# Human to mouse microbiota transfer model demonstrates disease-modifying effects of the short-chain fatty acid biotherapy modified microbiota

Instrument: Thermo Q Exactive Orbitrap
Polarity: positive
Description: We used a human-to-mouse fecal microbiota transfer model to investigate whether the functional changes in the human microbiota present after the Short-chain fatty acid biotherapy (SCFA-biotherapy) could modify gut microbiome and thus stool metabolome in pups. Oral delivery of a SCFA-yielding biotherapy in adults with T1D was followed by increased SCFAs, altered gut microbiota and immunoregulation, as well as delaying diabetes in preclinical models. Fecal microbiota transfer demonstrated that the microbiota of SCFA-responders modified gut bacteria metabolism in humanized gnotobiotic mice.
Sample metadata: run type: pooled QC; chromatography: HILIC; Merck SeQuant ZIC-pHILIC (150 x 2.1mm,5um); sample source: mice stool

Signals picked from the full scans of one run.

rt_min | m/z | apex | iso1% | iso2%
10.82 | 222.1342 | 2.8e6 | - | -
10.82 | 415.1143 | 2.1e6 | - | -
10.82 | 116.0496 | 1.4e6 | - | -
10.82 | 252.0248 | 1.3e6 | - | -
10.83 | 244.1294 | 4.7e6 | - | -
10.83 | 146.0717 | 2.4e6 | - | -
10.83 | 252.1599 | 1.4e6 | - | -
10.83 | 415.1832 | 1.3e6 | - | -
10.83 | 371.1585 | 1.2e6 | - | -
10.85 | 227.1282 | 4.6e6 | - | -
10.85 | 266.0889 | 2.5e6 | - | -
10.85 | 324.1109 | 2.1e6 | - | -
10.85 | 498.1239 | 2.0e6 | - | -
10.85 | 537.1703 | 1.8e6 | - | -
10.85 | 190.0982 | 1.8e6 | - | -
10.85 | 147.0655 | 1.8e6 | - | -
10.85 | 333.1660 | 1.6e6 | - | -
10.85 | 298.0908 | 1.6e6 | - | -
10.85 | 144.0446 | 1.5e6 | - | -
10.85 | 286.0918 | 1.1e6 | - | -
10.86 | 334.1763 | 3.4e6 | - | -
10.86 | 202.1192 | 3.2e6 | - | -
10.86 | 214.1191 | 2.9e6 | - | -
10.86 | 373.1605 | 2.4e6 | - | -
10.86 | 246.0167 | 1.9e6 | - | -
10.86 | 219.1064 | 1.5e6 | - | -
10.86 | 340.1240 | 1.4e6 | - | -
10.86 | 411.1866 | 1.1e6 | - | -
10.86 | 230.0550 | 1.1e6 | - | -
10.88 | 288.1436 | 3.5e6 | - | -
10.88 | 265.1186 | 2.3e6 | - | -
10.88 | 328.1392 | 1.8e6 | - | -
10.89 | 275.1438 | 4.1e6 | - | -
10.89 | 208.0977 | 2.5e6 | - | -
10.89 | 201.0878 | 1.9e6 | - | -
10.89 | 187.0584 | 1.7e6 | - | -
10.89 | 138.0434 | 1.5e6 | - | -
10.89 | 237.0893 | 1.3e6 | - | -
10.89 | 205.0823 | 1.2e6 | - | -
10.89 | 270.1462 | 1.2e6 | - | -
10.89 | 184.1085 | 1.1e6 | - | -
10.91 | 272.1251 | 3.4e6 | - | -
10.91 | 349.1521 | 2.3e6 | - | -
10.91 | 248.1496 | 2.1e6 | - | -
10.91 | 290.0868 | 1.9e6 | - | -
10.91 | 257.1244 | 1.2e6 | - | -
10.91 | 225.1232 | 1.1e6 | - | -
10.91 | 305.1345 | 1.1e6 | - | -
10.92 | 295.1424 | 5.4e6 | - | -
10.92 | 301.0898 | 4.4e6 | - | -
10.92 | 214.1080 | 3.4e6 | - | -
10.92 | 225.0986 | 3.3e6 | - | -
10.92 | 175.0795 | 3.2e6 | - | -
10.92 | 305.1498 | 2.2e6 | - | -
10.92 | 278.1128 | 2.2e6 | - | -
10.92 | 348.1569 | 1.1e6 | - | -
10.92 | 205.1190 | 1.1e6 | - | -
10.94 | 196.1087 | 5.7e6 | - | -
10.94 | 324.1303 | 3.1e6 | - | -
10.94 | 300.1442 | 2.6e6 | - | -
10.94 | 244.1549 | 2.0e6 | - | -
10.94 | 342.1555 | 1.9e6 | - | -
10.94 | 406.1717 | 1.4e6 | - | -
10.94 | 397.1618 | 1.3e6 | - | -
10.94 | 467.2524 | 1.2e6 | - | -
10.94 | 217.0901 | 1.0e6 | - | -
10.95 | 260.1027 | 1.3e6 | - | -
10.97 | 308.1442 | 4.6e6 | 35 | -
10.97 | 92.1104 | 1.3e6 | - | -
10.97 | 281.1497 | 1.0e6 | - | -
10.98 | 400.1815 | 2.2e6 | - | -
11.00 | 565.1561 | 1.3e6 | - | -
11.00 | 180.0660 | 1.0e6 | - | -
11.01 | 86.0965 | 5.5e6 | - | -
11.01 | 260.1497 | 4.9e6 | - | -
11.01 | 243.1231 | 4.8e6 | - | -
11.01 | 359.1447 | 2.4e6 | - | -
11.01 | 265.1053 | 2.0e6 | - | -
11.01 | 384.1878 | 1.9e6 | - | -
11.01 | 401.1920 | 1.1e6 | - | -
11.03 | 148.0608 | 2.8e6 | - | -
11.03 | 179.1072 | 2.4e6 | - | -
11.03 | 311.1602 | 2.3e6 | - | -
11.03 | 236.1034 | 1.8e6 | - | -
11.03 | 392.1677 | 1.3e6 | - | -
11.03 | 382.1978 | 1.1e6 | - | -
11.03 | 165.0915 | 1.1e6 | - | -
11.04 | 150.0778 | 5.5e6 | - | -
11.04 | 210.0768 | 3.9e6 | - | -
11.04 | 326.1453 | 3.3e6 | - | -
11.04 | 213.0873 | 3.2e6 | - | -
11.04 | 176.1286 | 3.0e6 | - | -
11.04 | 225.1122 | 2.8e6 | - | -
11.04 | 374.2173 | 1.3e6 | - | -
11.06 | 261.1087 | 2.1e6 | - | -
11.06 | 227.1140 | 2.0e6 | - | -
11.06 | 412.1465 | 1.8e6 | - | -
11.06 | 100.0759 | 1.6e6 | - | -
11.06 | 255.1458 | 1.5e6 | - | -
11.06 | 421.1602 | 1.4e6 | - | -
11.06 | 287.1609 | 1.0e6 | - | -
11.08 | 178.0717 | 2.6e6 | - | -
11.08 | 239.1029 | 2.4e6 | - | -
11.08 | 297.1812 | 2.4e6 | - | -
11.08 | 284.1348 | 1.6e6 | - | -
11.08 | 371.1829 | 1.5e6 | - | -
11.09 | 174.1242 | 5.7e6 | - | -
11.09 | 278.0891 | 5.3e6 | - | -
11.09 | 178.1080 | 2.4e6 | - | -
11.09 | 344.1334 | 1.8e6 | - | -
11.11 | 299.1729 | 1.4e6 | - | -
11.11 | 323.1608 | 1.3e6 | - | -
11.11 | 147.0768 | 1.2e6 | - | -
11.11 | 375.2240 | 1.1e6 | - | -
11.11 | 275.1606 | 1.1e6 | - | -
11.11 | 316.6852 | 1.1e6 | - | -
11.11 | 172.0721 | 1.0e6 | - | -
11.12 | 187.0719 | 2.5e6 | - | -
11.12 | 362.1571 | 1.1e6 | - | -
11.14 | 252.0870 | 3.0e6 | - | -
11.14 | 236.0672 | 2.3e6 | - | -
11.14 | 278.1500 | 1.6e6 | - | -
11.14 | 347.1820 | 1.3e6 | - | -
11.14 | 322.1498 | 1.2e6 | - | -
11.14 | 180.1161 | 1.1e6 | - | -
11.14 | 358.1488 | 1.1e6 | - | -
11.14 | 372.1832 | 1.0e6 | - | -
11.15 | 176.0922 | 4.9e6 | - | -
11.15 | 183.0748 | 2.5e6 | - | -
11.15 | 334.0927 | 2.3e6 | - | -
11.15 | 118.0774 | 1.5e6 | - | -
11.15 | 231.0865 | 1.4e6 | - | -
11.15 | 118.0946 | 1.1e6 | - | -
11.17 | 332.1498 | 2.0e6 | - | -
11.17 | 409.1730 | 1.2e6 | - | -
11.17 | 170.0929 | 1.2e6 | - | -
11.17 | 238.0824 | 1.1e6 | - | -
11.17 | 129.0662 | 1.1e6 | - | -
11.18 | 282.1086 | 1.8e6 | - | -
11.18 | 214.0824 | 1.6e6 | - | -
11.20 | 325.1388 | 2.5e6 | - | -
11.20 | 315.1563 | 2.2e6 | - | -
11.20 | 243.0981 | 1.9e6 | - | -
11.20 | 203.1397 | 1.7e6 | - | -
11.20 | 288.2287 | 1.5e6 | - | -
11.20 | 439.2559 | 1.2e6 | - | -
11.21 | 188.1034 | 3.3e6 | - | -
11.21 | 118.0952 | 1.6e6 | - | -
11.21 | 292.1658 | 1.4e6 | - | -
11.23 | 206.0463 | 3.7e6 | - | -
11.23 | 344.1489 | 2.2e6 | - | -
11.23 | 172.0973 | 1.4e6 | - | -
11.23 | 266.1601 | 1.3e6 | - | -
11.23 | 385.1610 | 1.3e6 | - | -
11.23 | 375.1581 | 1.1e6 | - | -
11.24 | 202.1082 | 4.6e6 | - | -
11.24 | 236.1285 | 2.7e6 | - | -
11.24 | 265.1553 | 2.1e6 | - | -
11.24 | 118.1014 | 1.3e6 | - | -
11.24 | 238.1291 | 1.3e6 | - | -
11.26 | 186.0603 | 5.6e6 | - | -
11.26 | 289.0922 | 2.6e6 | - | -
11.26 | 144.6181 | 2.3e6 | - | -
11.26 | 246.0604 | 2.0e6 | - | -
11.26 | 281.1452 | 1.6e6 | - | -
11.27 | 195.1136 | 2.6e6 | - | -
11.27 | 280.1651 | 1.9e6 | - | -
11.27 | 369.1662 | 1.6e6 | - | -
11.27 | 431.1766 | 1.5e6 | - | -
11.27 | 119.0554 | 1.3e6 | - | -
11.27 | 281.1620 | 1.1e6 | - | -
11.29 | 158.0929 | 3.3e6 | - | -
11.29 | 245.1614 | 2.9e6 | - | -
11.29 | 220.1381 | 2.1e6 | - | -
11.29 | 343.1991 | 2.1e6 | - | -
11.29 | 341.1710 | 1.8e6 | - | -
11.29 | 190.0716 | 1.5e6 | - | -
11.29 | 206.1393 | 1.4e6 | - | -
11.29 | 322.1888 | 1.4e6 | - | -
11.30 | 256.1300 | 4.6e6 | - | -
11.30 | 213.0977 | 3.9e6 | - | -
11.30 | 271.1289 | 3.1e6 | - | -
11.30 | 112.0508 | 3.0e6 | - | -
11.30 | 194.0822 | 1.2e6 | - | -
11.30 | 201.0759 | 1.1e6 | - | -
11.30 | 277.1039 | 1.0e6 | - | -
11.32 | 228.0871 | 5.8e6 | - | -
11.32 | 357.1645 | 3.8e6 | - | -
11.32 | 333.1159 | 2.6e6 | - | -
11.32 | 333.1551 | 2.2e6 | - | -
11.32 | 359.2408 | 1.8e6 | - | -
11.32 | 336.1924 | 1.7e6 | - | -
11.32 | 415.1796 | 1.1e6 | - | -
11.33 | 277.0902 | 2.9e6 | - | -
11.33 | 468.1715 | 1.2e6 | - | -
11.33 | 272.1357 | 1.1e6 | - | -
11.35 | 191.1033 | 4.1e6 | - | -
11.35 | 104.0530 | 3.7e6 | - | -
11.35 | 483.2466 | 2.0e6 | - | -
11.35 | 401.1930 | 1.1e6 | - | -
